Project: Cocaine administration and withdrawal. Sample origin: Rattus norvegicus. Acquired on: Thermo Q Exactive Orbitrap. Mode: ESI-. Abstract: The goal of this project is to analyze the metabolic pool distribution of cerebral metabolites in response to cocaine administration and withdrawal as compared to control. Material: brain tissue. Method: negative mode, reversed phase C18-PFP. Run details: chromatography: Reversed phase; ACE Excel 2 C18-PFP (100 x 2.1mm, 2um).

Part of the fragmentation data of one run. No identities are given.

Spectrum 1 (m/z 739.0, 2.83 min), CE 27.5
over 30% | 708.1 721.1 729.9
10 to 30% | 646.2 699.2 708.9 717.2 721.9 730.5
up to 10% | 515.2 637.0 666.4 710.4 711.3

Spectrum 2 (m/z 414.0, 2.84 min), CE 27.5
over 30% | 338.1 355.1
up to 10% | 396.1 397.0

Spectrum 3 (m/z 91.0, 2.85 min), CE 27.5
over 30% | 90.9
up to 10% | 58.9 71.0 89.0

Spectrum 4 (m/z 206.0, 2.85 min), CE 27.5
over 30% | 162.1
10 to 30% | 161.1

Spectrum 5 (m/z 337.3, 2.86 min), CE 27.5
over 30% | 257.2
10 to 30% | 96.9 256.1 258.2
up to 10% | 294.2 319.2

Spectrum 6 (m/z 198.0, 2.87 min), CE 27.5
over 30% | 180.9

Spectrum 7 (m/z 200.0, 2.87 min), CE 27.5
over 30% | 182.0 182.9

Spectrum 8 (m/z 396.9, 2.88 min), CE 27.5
over 30% | 198.1

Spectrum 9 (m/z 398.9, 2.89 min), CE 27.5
over 30% | 198.0 199.0
10 to 30% | 199.9

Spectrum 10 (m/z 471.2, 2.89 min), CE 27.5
over 30% | 453.2 454.1
up to 10% | 398.2 436.1

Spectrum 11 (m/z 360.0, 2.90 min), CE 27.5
over 30% | 270.0 312.1
10 to 30% | 198.0
up to 10% | 300.1 342.2

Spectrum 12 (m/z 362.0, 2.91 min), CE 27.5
over 30% | 271.0 272.0 313.1 314.1
10 to 30% | 200.0 270.0
up to 10% | 198.0 199.0 301.0 302.1 312.2 344.1

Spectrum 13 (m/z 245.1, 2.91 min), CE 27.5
over 30% | 201.2

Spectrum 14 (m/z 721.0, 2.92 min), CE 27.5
over 30% | 360.1
10 to 30% | 270.0
up to 10% | 312.1

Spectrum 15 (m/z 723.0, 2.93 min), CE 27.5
over 30% | 360.0 361.0
10 to 30% | 270.0 362.1
up to 10% | 271.1 312.1 313.1

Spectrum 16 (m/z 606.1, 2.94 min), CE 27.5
over 30% | 360.0
10 to 30% | 198.0 270.0
up to 10% | 312.1

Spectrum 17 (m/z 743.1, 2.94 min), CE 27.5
over 30% | 581.1 653.1
10 to 30% | 491.1 563.0
up to 10% | 270.0 292.1 360.2 380.0 419.2 582.1 654.1

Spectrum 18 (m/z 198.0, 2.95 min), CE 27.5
over 30% | 180.9
up to 10% | 182.0

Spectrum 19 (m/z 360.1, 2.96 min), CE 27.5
over 30% | 270.0 312.0
10 to 30% | 198.0
up to 10% | 300.1 324.1 342.1

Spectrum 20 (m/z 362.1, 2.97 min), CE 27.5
over 30% | 271.1 272.0 314.0
10 to 30% | 200.1 270.0 313.1
up to 10% | 198.0 199.0 302.1 325.0 326.1 343.0 344.1

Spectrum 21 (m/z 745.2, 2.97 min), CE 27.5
over 30% | 583.0 654.3 655.1
10 to 30% | 565.2 582.0 634.3 653.3
up to 10% | 360.0 368.1 384.1 486.1 546.1 564.0 581.1 611.5 633.4

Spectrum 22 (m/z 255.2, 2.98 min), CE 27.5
over 30% | 240.0
10 to 30% | 212.1 241.0
up to 10% | 211.2 213.0 255.1

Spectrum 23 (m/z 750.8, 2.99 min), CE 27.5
over 30% | 255.1 375.2

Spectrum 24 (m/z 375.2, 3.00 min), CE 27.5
over 30% | 255.0

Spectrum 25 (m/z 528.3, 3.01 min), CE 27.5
over 30% | 334.1 366.2
10 to 30% | 367.1
up to 10% | 335.1 390.1

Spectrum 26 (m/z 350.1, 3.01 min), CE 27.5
over 30% | 306.2

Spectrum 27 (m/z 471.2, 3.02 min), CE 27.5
over 30% | 309.1
up to 10% | 233.2 277.0

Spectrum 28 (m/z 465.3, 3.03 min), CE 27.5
over 30% | 272.0
10 to 30% | 190.1 271.2 273.1
up to 10% | 191.0 192.0

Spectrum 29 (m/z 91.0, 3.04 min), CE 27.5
over 30% | 90.9
up to 10% | 59.0 61.1 70.8 89.0

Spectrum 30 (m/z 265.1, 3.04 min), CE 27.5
over 30% | 194.0
10 to 30% | 195.1 205.9
up to 10% | 223.0

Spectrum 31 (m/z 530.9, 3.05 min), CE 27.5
over 30% | 265.2

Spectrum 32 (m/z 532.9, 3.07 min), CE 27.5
over 30% | 265.0
10 to 30% | 266.1

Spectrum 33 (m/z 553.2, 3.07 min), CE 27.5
over 30% | 265.0
10 to 30% | 511.2
up to 10% | 266.1 286.1 512.1 535.2

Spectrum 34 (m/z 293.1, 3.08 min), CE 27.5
over 30% | 249.0
10 to 30% | 250.1

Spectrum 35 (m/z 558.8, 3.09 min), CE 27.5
over 30% | 293.0

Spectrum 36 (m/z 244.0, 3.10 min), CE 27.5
over 30% | 226.9
10 to 30% | 226.0
up to 10% | 227.9

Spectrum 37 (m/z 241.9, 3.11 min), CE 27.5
over 30% | 225.1

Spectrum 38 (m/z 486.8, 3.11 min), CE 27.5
over 30% | 241.9 243.0 244.0
up to 10% | 224.9 227.0

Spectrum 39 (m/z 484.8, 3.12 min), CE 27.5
over 30% | 241.9
up to 10% | 225.0

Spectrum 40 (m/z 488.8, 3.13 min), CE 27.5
over 30% | 241.9 242.9 243.9 245.0
up to 10% | 227.0 265.1
